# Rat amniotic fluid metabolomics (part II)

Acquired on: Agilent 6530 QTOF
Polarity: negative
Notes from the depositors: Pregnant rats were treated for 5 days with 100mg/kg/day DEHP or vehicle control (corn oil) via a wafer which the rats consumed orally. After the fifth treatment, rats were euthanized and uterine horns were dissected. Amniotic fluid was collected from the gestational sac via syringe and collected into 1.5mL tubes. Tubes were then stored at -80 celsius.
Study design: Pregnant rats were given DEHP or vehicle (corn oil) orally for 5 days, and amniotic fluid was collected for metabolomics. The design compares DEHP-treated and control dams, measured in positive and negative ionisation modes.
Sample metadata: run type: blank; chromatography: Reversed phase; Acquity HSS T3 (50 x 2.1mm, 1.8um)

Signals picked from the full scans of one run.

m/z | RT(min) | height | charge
525.344 | 19.55 | 9.8e4 | 1
515.314 | 19.55 | 3.0e4 | 1
437.291 | 19.60 | 1.7e4 | 1
233.154 | 19.71 | 1.5e4 | 1
239.165 | 19.71 | 1.3e4 | 1
277.181 | 19.84 | 1.3e4 | 1
580.326 | 19.86 | 1.2e4 | 1
525.344 | 19.89 | 6.2e5 | 1
515.315 | 19.89 | 1.2e5 | 1
995.660 | 19.89 | 3.1e4 | 1
277.145 | 20.09 | 8.3e4 | 1
498.290 | 20.15 | 3.0e4 | -
507.224 | 20.21 | 1.7e5 | 1
529.208 | 20.21 | 1.6e4 | 1
448.309 | 20.36 | 3.9e5 | 1
516.295 | 20.36 | 2.6e4 | 1
897.623 | 20.36 | 2.0e4 | 1
397.223 | 20.40 | 1.1e4 | 1
407.280 | 20.44 | 3.4e4 | 1
481.281 | 20.50 | 3.1e4 | 1
437.291 | 20.56 | 2.4e4 | 1
391.285 | 20.56 | 1.9e4 | 1
567.318 | 20.68 | 1.2e4 | 1
448.308 | 20.73 | 2.0e5 | 1
516.294 | 20.73 | 1.4e4 | 1
241.181 | 20.87 | 1.6e4 | 1
376.226 | 20.99 | 1.6e4 | -
250.145 | 21.10 | 2.1e4 | 1
309.207 | 21.11 | 2.8e4 | 1
285.207 | 21.18 | 1.5e4 | 1
315.254 | 21.19 | 3.6e4 | 1
512.296 | 21.32 | 6.6e4 | 1
271.228 | 21.36 | 2.4e4 | 1
295.228 | 21.36 | 1.4e4 | 1
265.148 | 21.40 | 1.2e4 | -
317.212 | 21.43 | 1.3e4 | 1
621.328 | 21.49 | 1.9e4 | 1
243.196 | 21.50 | 1.3e4 | 1
295.228 | 21.51 | 1.7e5 | 1
507.224 | 21.54 | 1.6e4 | 1
562.315 | 21.54 | 1.2e4 | 1
447.275 | 21.56 | 1.8e4 | 1
512.300 | 21.57 | 4.0e5 | 1
502.270 | 21.57 | 4.5e4 | 1
580.286 | 21.57 | 2.1e4 | 1
979.597 | 21.57 | 1.9e4 | 1
432.311 | 21.58 | 1.3e4 | 1
586.314 | 21.60 | 2.1e4 | 1
271.227 | 21.61 | 1.6e4 | 1
437.291 | 21.62 | 8.4e4 | 1
333.205 | 21.62 | 1.3e4 | 1
311.223 | 21.63 | 1.6e5 | 1
538.316 | 21.65 | 5.8e4 | 1
223.170 | 21.66 | 1.4e4 | 1
659.145 | 21.67 | 1.3e4 | 1
487.327 | 21.70 | 1.4e4 | 1
463.306 | 21.70 | 1.3e4 | 1
391.286 | 21.72 | 1.5e5 | 1
427.262 | 21.72 | 2.1e4 | 1
437.291 | 21.72 | 1.6e4 | 1
295.228 | 21.72 | 1.6e4 | 1
459.273 | 21.72 | 1.2e4 | 1
562.316 | 21.73 | 7.8e4 | 1
552.287 | 21.73 | 1.2e4 | 1
453.322 | 21.75 | 2.5e4 | 1
431.316 | 21.75 | 2.0e4 | 1
586.316 | 21.76 | 1.3e5 | 1
343.228 | 21.76 | 1.9e4 | 1
576.287 | 21.76 | 1.7e4 | 1
474.263 | 21.76 | 1.6e4 | -
299.097 | 21.76 | 1.4e4 | 1
199.170 | 21.77 | 3.6e4 | 1
378.244 | 21.77 | 2.9e4 | 1
449.255 | 21.77 | 9.8e4 | 1
297.153 | 21.77 | 4.1e4 | -
556.325 | 21.78 | 1.2e4 | 1
498.263 | 21.79 | 2.6e4 | -
526.315 | 21.80 | 2.2e4 | 1
297.243 | 21.81 | 6.5e4 | 1
538.317 | 21.83 | 3.9e5 | 1
528.287 | 21.83 | 4.7e4 | 1
606.303 | 21.83 | 2.0e4 | 1
313.238 | 21.86 | 1.2e4 | 1
271.228 | 21.86 | 1.2e4 | 1
812.545 | 21.87 | 1.2e4 | 1
319.228 | 21.87 | 1.5e5 | 1
321.242 | 21.87 | 1.7e4 | 1
355.205 | 21.87 | 1.4e4 | 1
453.322 | 21.88 | 3.2e4 | 1
429.301 | 21.89 | 3.0e4 | 1
475.306 | 21.89 | 3.0e4 | 1
249.150 | 21.92 | 1.1e4 | 1
481.353 | 21.93 | 1.3e4 | 1
564.332 | 21.94 | 6.1e5 | 1
554.303 | 21.94 | 5.9e4 | 1
632.318 | 21.94 | 2.4e4 | 1
650.276 | 21.94 | 1.2e4 | 1
476.279 | 21.97 | 8.9e4 | -
588.332 | 21.97 | 1.6e5 | 1
526.316 | 21.97 | 1.3e5 | 1
578.302 | 21.97 | 1.6e4 | 1
516.287 | 21.97 | 1.4e4 | 1
612.331 | 21.98 | 2.8e4 | 1
500.279 | 21.99 | 8.8e4 | 1
524.279 | 22.01 | 3.5e4 | 1
144.923 | 22.01 | 2.0e4 | -
100.934 | 22.02 | 6.0e4 | -
130.944 | 22.03 | 7.8e4 | 1
116.928 | 22.03 | 2.4e4 | -
313.239 | 22.03 | 2.1e4 | 1
225.186 | 22.04 | 3.9e4 | 1
297.243 | 22.04 | 3.4e4 | 1
363.254 | 22.05 | 1.5e4 | 1
554.302 | 22.06 | 7.0e4 | 1
632.318 | 22.06 | 2.3e4 | 1
650.277 | 22.06 | 1.5e4 | 1
636.262 | 22.06 | 1.1e4 | -
564.332 | 22.07 | 9.7e5 | 1
588.332 | 22.09 | 2.2e5 | 1
612.331 | 22.09 | 3.1e4 | 1
578.303 | 22.09 | 1.1e4 | -
476.280 | 22.10 | 5.1e5 | 1
995.612 | 22.10 | 2.6e4 | 1
500.280 | 22.11 | 3.2e5 | 1
524.279 | 22.11 | 1.5e5 | 1
249.186 | 22.11 | 1.5e4 | 1
295.227 | 22.12 | 1.6e4 | 1
971.611 | 22.12 | 1.5e4 | 1
225.186 | 22.12 | 1.3e4 | 1
540.332 | 22.13 | 6.9e5 | 1
532.301 | 22.13 | 1.9e4 | 1
530.303 | 22.14 | 5.4e4 | -
452.279 | 22.14 | 2.8e4 | -
626.277 | 22.14 | 1.3e4 | 1
552.331 | 22.15 | 1.8e4 | 1
608.319 | 22.15 | 1.8e4 | -
299.259 | 22.16 | 6.6e4 | 1
590.347 | 22.18 | 4.1e4 | 1
385.260 | 22.19 | 1.6e4 | 1
130.944 | 22.20 | 8.5e4 | 1
100.934 | 22.20 | 6.6e4 | 1
116.929 | 22.20 | 2.6e4 | -
144.923 | 22.20 | 2.0e4 | 1
530.303 | 22.22 | 6.7e4 | 1
608.319 | 22.22 | 2.2e4 | 1
626.277 | 22.22 | 1.6e4 | 1
614.347 | 22.22 | 1.4e4 | 1
365.270 | 22.23 | 3.1e4 | 1
540.332 | 22.24 | 1.1e6 | 1
540.532 | 22.24 | 7.4e4 | -
480.312 | 22.24 | 1.1e4 | -
526.294 | 22.25 | 3.4e4 | 1
452.279 | 22.27 | 2.3e5 | 1
275.202 | 22.27 | 1.9e4 | 1
478.295 | 22.28 | 4.3e4 | -
502.295 | 22.29 | 2.9e4 | 1
590.348 | 22.30 | 1.0e5 | 1
251.201 | 22.31 | 2.7e4 | 1
481.352 | 22.31 | 2.2e4 | 1
365.269 | 22.32 | 2.3e4 | 1
614.346 | 22.33 | 1.7e4 | 1
526.295 | 22.34 | 1.4e4 | 1
341.270 | 22.36 | 1.1e4 | 1
566.348 | 22.37 | 7.6e5 | 1
556.319 | 22.37 | 5.4e4 | 1
478.295 | 22.38 | 2.7e5 | 1
652.293 | 22.38 | 1.4e4 | 1
634.335 | 22.40 | 2.1e4 | 1
297.243 | 22.41 | 2.7e4 | 1
271.228 | 22.42 | 7.1e4 | 1
557.335 | 22.42 | 1.8e4 | -
748.551 | 22.43 | 1.5e4 | 1
227.202 | 22.44 | 2.2e5 | 1
295.191 | 22.44 | 2.9e4 | 1
483.369 | 22.44 | 2.8e4 | 1
327.127 | 22.44 | 2.6e4 | 1
538.335 | 22.44 | 2.2e4 | -
273.208 | 22.44 | 2.0e4 | 1
477.391 | 22.44 | 1.2e4 | -
524.337 | 22.45 | 5.8e4 | 1
436.285 | 22.45 | 5.4e4 | -
467.372 | 22.45 | 1.4e4 | 1
457.354 | 22.45 | 1.3e4 | 1
616.362 | 22.46 | 1.3e4 | 1
441.358 | 22.46 | 1.3e4 | 1
389.255 | 22.47 | 1.2e4 | 1
554.346 | 22.47 | 1.1e5 | 1
313.235 | 22.47 | 1.8e4 | -
544.317 | 22.47 | 1.6e4 | -
301.218 | 22.49 | 2.2e5 | 1
277.218 | 22.50 | 4.8e5 | 1
377.143 | 22.50 | 2.6e4 | 1
116.928 | 22.50 | 2.2e4 | -
396.117 | 22.50 | 1.4e4 | -
638.365 | 22.50 | 1.1e4 | -
526.352 | 22.51 | 7.5e4 | 1
345.206 | 22.51 | 2.3e4 | 1
485.383 | 22.51 | 1.3e4 | 1
516.323 | 22.51 | 1.2e4 | -
592.363 | 22.52 | 2.5e4 | 1
437.328 | 22.52 | 2.4e4 | -
517.390 | 22.52 | 3.7e4 | 1
327.256 | 22.52 | 1.3e4 | -
465.359 | 22.53 | 4.7e4 | 1
509.384 | 22.53 | 1.3e4 | 1
391.287 | 22.54 | 6.4e4 | 1
462.302 | 22.55 | 2.1e4 | -
417.301 | 22.55 | 1.3e4 | 1
568.363 | 22.56 | 2.0e5 | 1
558.334 | 22.56 | 2.5e4 | 1
480.311 | 22.56 | 2.5e4 | -
776.581 | 22.56 | 2.3e4 | 1
636.353 | 22.56 | 1.1e4 | -
253.218 | 22.57 | 4.7e5 | 1
311.169 | 22.57 | 4.3e4 | 1
321.205 | 22.57 | 3.6e4 | 1
353.143 | 22.57 | 2.8e4 | 1
299.224 | 22.57 | 2.0e4 | 1
590.365 | 22.57 | 1.9e4 | -
529.423 | 22.57 | 1.6e4 | 1
599.507 | 22.57 | 1.5e4 | 1
585.491 | 22.57 | 1.4e4 | 1
451.343 | 22.57 | 1.2e4 | 1
372.117 | 22.57 | 1.2e4 | -
130.944 | 22.60 | 9.2e4 | 1
552.367 | 22.60 | 5.4e4 | 1
100.934 | 22.61 | 6.9e4 | -
367.247 | 22.61 | 1.6e4 | 1
381.261 | 22.61 | 1.5e4 | 1
489.358 | 22.62 | 2.5e4 | 1
431.317 | 22.62 | 1.3e4 | 1
377.273 | 22.63 | 5.0e4 | 1
558.334 | 22.63 | 4.1e4 | 1
636.351 | 22.63 | 2.1e4 | -
654.309 | 22.63 | 1.2e4 | 1
568.364 | 22.64 | 6.8e5 | 1
480.311 | 22.65 | 2.7e5 | 1
241.217 | 22.65 | 2.4e4 | 1
850.596 | 22.67 | 2.7e4 | 1
659.507 | 22.67 | 1.1e4 | 1
327.234 | 22.67 | 5.9e5 | 1
395.220 | 22.67 | 1.6e4 | 1
826.597 | 22.68 | 3.3e4 | 1
629.456 | 22.68 | 2.2e4 | 1
653.455 | 22.68 | 1.5e4 | 1
403.158 | 22.68 | 1.4e4 | 1
690.398 | 22.68 | 1.2e4 | 1
303.234 | 22.69 | 1.4e6 | 1
339.210 | 22.69 | 9.6e4 | 1
511.401 | 22.69 | 4.9e4 | 1
371.222 | 22.69 | 3.9e4 | 1
363.209 | 22.69 | 3.4e4 | 1
802.597 | 22.69 | 2.9e4 | 1
605.455 | 22.69 | 2.6e4 | 1
635.509 | 22.69 | 2.5e4 | 1
666.397 | 22.69 | 1.7e4 | -
395.315 | 22.69 | 1.4e4 | 1
667.409 | 22.69 | 1.2e4 | -
279.234 | 22.70 | 3.1e6 | 1
311.169 | 22.70 | 1.3e5 | 1
465.358 | 22.70 | 5.7e4 | 1
391.281 | 22.70 | 5.5e4 | -
439.347 | 22.70 | 4.5e4 | 1
325.238 | 22.70 | 4.3e4 | 1
443.317 | 22.70 | 4.2e4 | 1
419.317 | 22.70 | 3.7e4 | 1
489.358 | 22.70 | 2.7e4 | 1
485.384 | 22.70 | 2.6e4 | -
535.401 | 22.70 | 2.4e4 | 1
453.358 | 22.70 | 1.6e4 | 1
507.369 | 22.70 | 1.4e4 | 1
315.210 | 22.71 | 1.4e5 | 1
379.158 | 22.71 | 8.3e4 | 1
398.133 | 22.71 | 7.8e4 | 1
116.928 | 22.71 | 7.3e4 | -
347.221 | 22.71 | 6.9e4 | 1
611.507 | 22.71 | 5.7e4 | 1
581.455 | 22.71 | 4.6e4 | 1
642.397 | 22.71 | 4.3e4 | -
625.523 | 22.71 | 3.9e4 | 1
463.343 | 22.71 | 3.3e4 | 1
643.412 | 22.71 | 3.1e4 | 1
559.471 | 22.71 | 3.0e4 | 1
483.368 | 22.71 | 1.4e4 | 1
337.192 | 22.71 | 1.4e4 | 1
417.302 | 22.71 | 1.1e4 | 1
515.375 | 22.72 | 2.0e4 | 1
267.233 | 22.75 | 3.7e4 | 1
509.385 | 22.77 | 1.6e4 | 1
464.319 | 22.77 | 3.4e4 | -
329.249 | 22.78 | 1.1e5 | 1
637.343 | 22.80 | 1.4e4 | -
537.417 | 22.82 | 2.9e5 | 1
367.244 | 22.82 | 5.4e4 | 1
559.398 | 22.82 | 2.7e4 | 1
533.448 | 22.82 | 1.9e4 | 1
299.259 | 22.82 | 1.7e4 | 1
481.319 | 22.82 | 1.6e4 | 1
255.234 | 22.82 | 1.9e6 | 1
445.334 | 22.82 | 3.3e5 | 1
539.432 | 22.82 | 2.8e5 | 1
305.249 | 22.82 | 2.3e5 | 1
311.169 | 22.82 | 1.4e5 | 1
301.239 | 22.82 | 1.0e5 | 1
116.929 | 22.82 | 7.8e4 | -
355.159 | 22.82 | 7.1e4 | 1
374.133 | 22.82 | 7.1e4 | 1
391.289 | 22.82 | 5.6e4 | 1
601.523 | 22.82 | 5.4e4 | 1
323.220 | 22.82 | 4.3e4 | 1
421.333 | 22.82 | 2.9e4 | 1
291.210 | 22.82 | 2.7e4 | 1
594.399 | 22.82 | 2.7e4 | -
519.404 | 22.82 | 2.4e4 | -
512.470 | 22.82 | 1.8e4 | -
313.186 | 22.82 | 1.7e4 | 1
561.413 | 22.82 | 1.7e4 | 1
588.509 | 22.82 | 1.5e4 | -
447.347 | 22.83 | 1.2e5 | -
329.249 | 22.83 | 7.8e4 | 1
517.390 | 22.83 | 6.7e4 | 1
144.923 | 22.83 | 3.1e4 | -
565.447 | 22.83 | 2.4e4 | 1
433.333 | 22.83 | 2.4e4 | 1
383.257 | 22.83 | 2.0e4 | 1
459.346 | 22.83 | 1.3e4 | 1
609.473 | 22.83 | 1.2e4 | 1
467.375 | 22.84 | 2.1e5 | 1
511.402 | 22.84 | 4.0e4 | 1
489.357 | 22.84 | 2.0e4 | 1
365.226 | 22.84 | 1.4e4 | 1
134.894 | 22.85 | 1.4e4 | 1
591.464 | 22.90 | 1.4e5 | 1
573.452 | 22.90 | 6.5e4 | 1
411.347 | 22.90 | 3.3e4 | 1
281.249 | 22.91 | 3.9e6 | 1
447.348 | 22.91 | 1.9e5 | 1
317.225 | 22.91 | 1.6e5 | 1
311.169 | 22.91 | 1.4e5 | 1
381.174 | 22.91 | 1.1e5 | 1
327.256 | 22.91 | 1.1e5 | 1
400.148 | 22.91 | 9.6e4 | 1
116.928 | 22.91 | 8.9e4 | -
563.503 | 22.91 | 7.6e4 | -
349.236 | 22.91 | 7.0e4 | 1
627.538 | 22.91 | 6.9e4 | 1
585.486 | 22.91 | 5.3e4 | 1
423.348 | 22.91 | 4.7e4 | 1
465.358 | 22.91 | 4.4e4 | 1
646.427 | 22.91 | 4.0e4 | -
491.373 | 22.91 | 3.5e4 | 1
647.445 | 22.91 | 3.4e4 | 1
519.404 | 22.91 | 3.0e4 | 1
435.347 | 22.91 | 2.9e4 | 1
521.419 | 22.91 | 1.9e4 | 1
690.451 | 22.91 | 1.5e4 | -
883.706 | 22.91 | 1.5e4 | 1
471.346 | 22.91 | 1.3e4 | 1
438.139 | 22.91 | 1.2e4 | 1
454.202 | 22.91 | 1.2e4 | 1
662.421 | 22.91 | 1.1e4 | 1
381.256 | 22.92 | 6.3e4 | 1
449.363 | 22.92 | 4.4e4 | 1
567.462 | 22.92 | 2.3e4 | 1
339.207 | 22.92 | 1.7e4 | -
393.282 | 22.92 | 1.1e4 | -
130.944 | 22.92 | 2.2e5 | -
100.934 | 22.92 | 1.5e5 | 1
473.363 | 22.92 | 2.7e4 | 1
131.945 | 22.92 | 2.6e4 | -
331.264 | 22.94 | 4.1e4 | 1
493.389 | 22.97 | 3.3e4 | 1
575.467 | 22.97 | 1.6e4 | 1
269.249 | 22.99 | 3.8e4 | 1
425.364 | 23.01 | 5.5e4 | 1
307.264 | 23.02 | 4.7e4 | 1
593.480 | 23.02 | 2.9e5 | 1
615.462 | 23.02 | 3.0e4 | 1
693.405 | 23.02 | 2.4e4 | 1
397.369 | 23.04 | 1.1e4 | 1
295.263 | 23.07 | 1.4e4 | 1
521.421 | 23.09 | 1.5e4 | 1
475.379 | 23.10 | 1.2e4 | 1
495.406 | 23.11 | 4.7e4 | 1
451.379 | 23.12 | 1.4e4 | 1
595.495 | 23.13 | 1.9e5 | 1
695.419 | 23.13 | 2.1e4 | 1
617.476 | 23.14 | 2.2e4 | 1
573.453 | 23.17 | 2.8e4 | 1
319.241 | 23.17 | 2.5e4 | 1
501.395 | 23.17 | 1.6e4 | 1
321.233 | 23.17 | 1.2e4 | -
283.265 | 23.17 | 5.4e5 | 1
383.190 | 23.17 | 6.5e4 | 1
402.164 | 23.17 | 6.4e4 | 1
351.252 | 23.17 | 3.5e4 | 1
650.459 | 23.17 | 2.3e4 | -
589.517 | 23.17 | 2.2e4 | 1
651.478 | 23.17 | 2.2e4 | 1
329.270 | 23.17 | 2.0e4 | 1
